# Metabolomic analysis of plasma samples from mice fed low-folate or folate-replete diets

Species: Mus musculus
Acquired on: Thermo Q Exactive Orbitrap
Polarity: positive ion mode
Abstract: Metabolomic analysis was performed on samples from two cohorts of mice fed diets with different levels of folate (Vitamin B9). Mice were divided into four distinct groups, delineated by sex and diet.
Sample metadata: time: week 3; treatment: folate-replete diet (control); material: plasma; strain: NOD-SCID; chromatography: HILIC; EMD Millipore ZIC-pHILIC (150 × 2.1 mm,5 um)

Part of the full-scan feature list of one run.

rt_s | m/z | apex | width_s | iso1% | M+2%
424 | 283.032 | 1.9e5 | 17 | - | -
424 | 206.140 | 9.7e4 | 12 | - | -
425 | 129.102 | 7.5e5 | 14 | - | -
425 | 217.155 | 5.3e5 | 14 | - | -
425 | 382.877 | 9.4e4 | 23 | - | -
426 | 341.174 | 3.1e5 | 10 | - | -
426 | 262.148 | 2.4e5 | 18 | - | -
426 | 212.075 | 1.3e5 | 18 | - | -
426 | 212.118 | 9.7e4 | 18 | - | -
426 | 833.586 | 8.5e4 | 7 | - | -
427 | 835.017 | 3.8e5 | 30 | - | -
427 | 118.081 | 3.0e5 | 18 | - | -
427 | 296.132 | 2.0e5 | 15 | - | -
427 | 892.717 | 1.2e5 | 12 | - | -
427 | 212.115 | 9.7e4 | 31 | - | -
428 | 927.128 | 8.2e5 | 27 | - | -
428 | 84.081 | 7.5e5 | 15 | - | -
428 | 835.117 | 3.9e5 | 26 | - | -
428 | 373.138 | 2.3e5 | 15 | - | -
428 | 758.740 | 2.1e5 | 20 | - | -
428 | 170.099 | 1.6e5 | 7 | - | -
428 | 273.048 | 1.4e5 | 14 | - | -
428 | 731.604 | 1.3e5 | 34 | - | -
428 | 422.184 | 1.3e5 | 21 | - | -
428 | 130.091 | 1.2e5 | 11 | - | -
428 | 102.091 | 1.1e5 | 70 | - | -
428 | 226.180 | 1.1e5 | 26 | - | -
428 | 297.160 | 9.7e4 | 11 | - | -
428 | 380.173 | 9.6e4 | 17 | - | -
428 | 174.050 | 7.8e4 | 6 | - | -
430 | 178.107 | 6.3e5 | 12 | - | -
430 | 257.186 | 2.2e5 | 14 | - | -
430 | 170.084 | 1.8e5 | 12 | - | -
430 | 275.039 | 1.7e5 | 13 | - | -
430 | 84.284 | 9.0e4 | 8 | - | -
430 | 151.097 | 8.3e4 | 27 | - | -
430 | 97.076 | 7.8e4 | 11 | - | -
431 | 616.175 | 7.5e5 | 47 | - | -
431 | 262.091 | 4.7e5 | 14 | - | -
431 | 834.600 | 4.0e5 | 7 | - | -
